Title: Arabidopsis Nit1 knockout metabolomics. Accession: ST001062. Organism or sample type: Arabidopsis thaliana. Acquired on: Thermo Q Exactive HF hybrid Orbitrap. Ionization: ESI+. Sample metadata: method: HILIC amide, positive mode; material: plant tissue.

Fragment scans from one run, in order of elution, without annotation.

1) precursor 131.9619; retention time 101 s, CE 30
above 50% of base peak: 61.0110
15-50%: 87.9147, 86.0602, 74.9950

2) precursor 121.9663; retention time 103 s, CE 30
above 50% of base peak: 94.0482
15-50%: 94.0421
4-15%: 93.0450, 79.0546

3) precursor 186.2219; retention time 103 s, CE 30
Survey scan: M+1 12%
above 50% of base peak: 186.2219
4-15%: 130.1593

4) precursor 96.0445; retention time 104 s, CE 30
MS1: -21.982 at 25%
above 50% of base peak: 96.0445
below 4%: 78.0340

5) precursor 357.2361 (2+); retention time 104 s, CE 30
above 50% of base peak: 133.0862, 89.0599
15-50%: 206.0432, 177.1122
4-15%: 503.3060, 340.2094, 298.2107, 221.1384, 221.0653, 217.5291, 217.5086, 204.0634, 199.1248, 155.0990, 102.0678, 87.0442, 80.0546, 73.0286
below 4%: 560.9587, 560.8578, 539.6580, 446.4264, 188.0203, 164.1042, 130.2598, 107.0702, 96.6681, 95.4288

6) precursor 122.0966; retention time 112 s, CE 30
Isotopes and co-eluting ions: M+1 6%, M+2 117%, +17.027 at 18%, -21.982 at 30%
above 50% of base peak: 122.0966

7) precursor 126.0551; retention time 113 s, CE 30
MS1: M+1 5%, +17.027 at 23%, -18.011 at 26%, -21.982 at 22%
above 50% of base peak: 126.0551
15-50%: 108.0446

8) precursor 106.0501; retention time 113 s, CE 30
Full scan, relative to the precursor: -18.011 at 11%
above 50% of base peak: 64.9275, 60.0447
4-15%: 88.0395
below 4%: 106.0501, 52.0330

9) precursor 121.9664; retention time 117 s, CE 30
above 50% of base peak: 107.0733, 79.0543
15-50%: 81.0702

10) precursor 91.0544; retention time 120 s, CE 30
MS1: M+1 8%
above 50% of base peak: 91.0544
4-15%: 65.0388

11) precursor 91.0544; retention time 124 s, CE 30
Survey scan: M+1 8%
above 50% of base peak: 91.0544
4-15%: 65.0388

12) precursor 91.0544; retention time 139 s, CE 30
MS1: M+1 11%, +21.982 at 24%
above 50% of base peak: 91.0543
4-15%: 65.0388

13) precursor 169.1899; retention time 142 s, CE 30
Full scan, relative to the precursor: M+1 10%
above 50% of base peak: 169.1898, 101.0598
4-15%: 59.0495

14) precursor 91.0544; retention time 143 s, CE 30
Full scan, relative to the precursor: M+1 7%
above 50% of base peak: 91.0544
15-50%: 65.0389

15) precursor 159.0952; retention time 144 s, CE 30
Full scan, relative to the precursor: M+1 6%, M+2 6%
above 50% of base peak: 159.0952
below 4%: 142.0039, 131.0639, 106.0483, 96.0526

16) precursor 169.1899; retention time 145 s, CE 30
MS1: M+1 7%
above 50% of base peak: 169.1899, 101.0599
4-15%: 59.0495
below 4%: 109.0649

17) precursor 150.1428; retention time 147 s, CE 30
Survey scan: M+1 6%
above 50% of base peak: 91.0692
15-50%: 150.1428
4-15%: 60.0811

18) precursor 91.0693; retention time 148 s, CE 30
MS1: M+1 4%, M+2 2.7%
above 50% of base peak: 91.0693
4-15%: 65.0388

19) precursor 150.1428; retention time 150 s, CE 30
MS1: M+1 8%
above 50% of base peak: 91.0693
15-50%: 150.1429
4-15%: 60.0811

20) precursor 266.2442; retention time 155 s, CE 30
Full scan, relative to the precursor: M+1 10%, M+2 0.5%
above 50% of base peak: 102.1279

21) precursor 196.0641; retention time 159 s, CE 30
above 50% of base peak: 196.0642
4-15%: 100.0758, 95.0856, 84.0446, 81.0700

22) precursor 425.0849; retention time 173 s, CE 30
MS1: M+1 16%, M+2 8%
above 50% of base peak: 425.0849
below 4%: 263.0326

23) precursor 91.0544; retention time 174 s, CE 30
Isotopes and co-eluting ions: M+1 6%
above 50% of base peak: 91.0544
4-15%: 65.0388

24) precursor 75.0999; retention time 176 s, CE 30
above 50% of base peak: 75.0998

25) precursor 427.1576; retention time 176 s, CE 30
above 50% of base peak: 74.0966

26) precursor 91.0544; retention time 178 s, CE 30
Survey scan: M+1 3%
above 50% of base peak: 91.0544
4-15%: 65.0388

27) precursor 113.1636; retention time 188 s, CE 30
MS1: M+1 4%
above 50% of base peak: 67.0544
15-50%: 96.0449, 95.0494, 95.0128, 85.0649, 70.0654, 70.0291, 57.0703

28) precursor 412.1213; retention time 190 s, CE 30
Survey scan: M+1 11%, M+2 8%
above 50% of base peak: 59.0607
below 4%: 250.1122

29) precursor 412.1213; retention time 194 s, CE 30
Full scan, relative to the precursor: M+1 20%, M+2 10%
above 50% of base peak: 59.0607

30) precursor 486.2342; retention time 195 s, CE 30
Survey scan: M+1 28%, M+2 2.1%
above 50% of base peak: 100.1121
4-15%: 83.0856
below 4%: 55.0546

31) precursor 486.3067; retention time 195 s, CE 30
above 50% of base peak: 100.1121
4-15%: 83.0856
below 4%: 55.0546

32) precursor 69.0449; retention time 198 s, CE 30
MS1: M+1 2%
above 50% of base peak: 69.0449

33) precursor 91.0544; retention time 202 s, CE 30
above 50% of base peak: 91.0544
15-50%: 65.0388

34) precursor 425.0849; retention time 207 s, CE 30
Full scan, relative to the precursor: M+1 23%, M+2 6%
above 50% of base peak: 425.0851
15-50%: 184.0737
4-15%: 367.1379
below 4%: 313.7812, 88.8814

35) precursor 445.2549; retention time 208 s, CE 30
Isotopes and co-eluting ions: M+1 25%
above 50% of base peak: 59.0607

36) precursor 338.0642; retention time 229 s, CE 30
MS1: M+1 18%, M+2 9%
above 50% of base peak: 338.0646
15-50%: 159.0553
4-15%: 314.1930, 159.0683, 141.0905

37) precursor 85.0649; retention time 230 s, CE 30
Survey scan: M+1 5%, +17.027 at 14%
above 50% of base peak: 85.0649
below 4%: 57.0532

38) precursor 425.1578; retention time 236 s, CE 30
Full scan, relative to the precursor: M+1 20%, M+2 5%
above 50% of base peak: 425.1613
4-15%: 263.0691, 214.9805
below 4%: 89.8732, 67.8959

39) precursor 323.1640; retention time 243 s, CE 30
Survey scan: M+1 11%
above 50% of base peak: 323.1640, 164.0742, 84.0809
below 4%: 121.1013

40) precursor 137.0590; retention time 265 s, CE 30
above 50% of base peak: 120.0397
15-50%: 95.0434

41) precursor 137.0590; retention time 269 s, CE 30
above 50% of base peak: 120.0397

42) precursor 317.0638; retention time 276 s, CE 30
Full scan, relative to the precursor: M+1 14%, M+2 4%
above 50% of base peak: 317.0642
below 4%: 156.1389

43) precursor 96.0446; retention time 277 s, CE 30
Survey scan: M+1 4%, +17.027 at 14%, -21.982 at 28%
above 50% of base peak: 96.0445
below 4%: 93.9622, 68.0497

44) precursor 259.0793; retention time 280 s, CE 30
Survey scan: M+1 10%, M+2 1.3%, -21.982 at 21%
above 50% of base peak: 259.0792
below 4%: 259.0135

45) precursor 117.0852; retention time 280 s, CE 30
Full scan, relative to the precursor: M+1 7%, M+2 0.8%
above 50% of base peak: 117.0852
4-15%: 89.0902
below 4%: 107.1010, 75.0633

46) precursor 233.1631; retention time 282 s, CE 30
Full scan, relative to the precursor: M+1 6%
above 50% of base peak: 117.0851

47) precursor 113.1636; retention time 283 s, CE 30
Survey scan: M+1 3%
above 50% of base peak: 96.0447, 95.0604, 70.0651
15-50%: 73.9711, 70.0292

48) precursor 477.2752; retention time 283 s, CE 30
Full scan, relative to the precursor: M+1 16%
above 50% of base peak: 117.0852
4-15%: 199.1444
below 4%: 100.1122

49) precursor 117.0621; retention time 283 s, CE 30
above 50% of base peak: 89.0903
4-15%: 107.1005, 75.0633

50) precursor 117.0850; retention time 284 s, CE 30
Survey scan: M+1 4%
above 50% of base peak: 117.0852
4-15%: 89.0902
below 4%: 107.1007, 75.0632

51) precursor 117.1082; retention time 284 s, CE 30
above 50% of base peak: 89.0902
4-15%: 107.1010, 75.0634
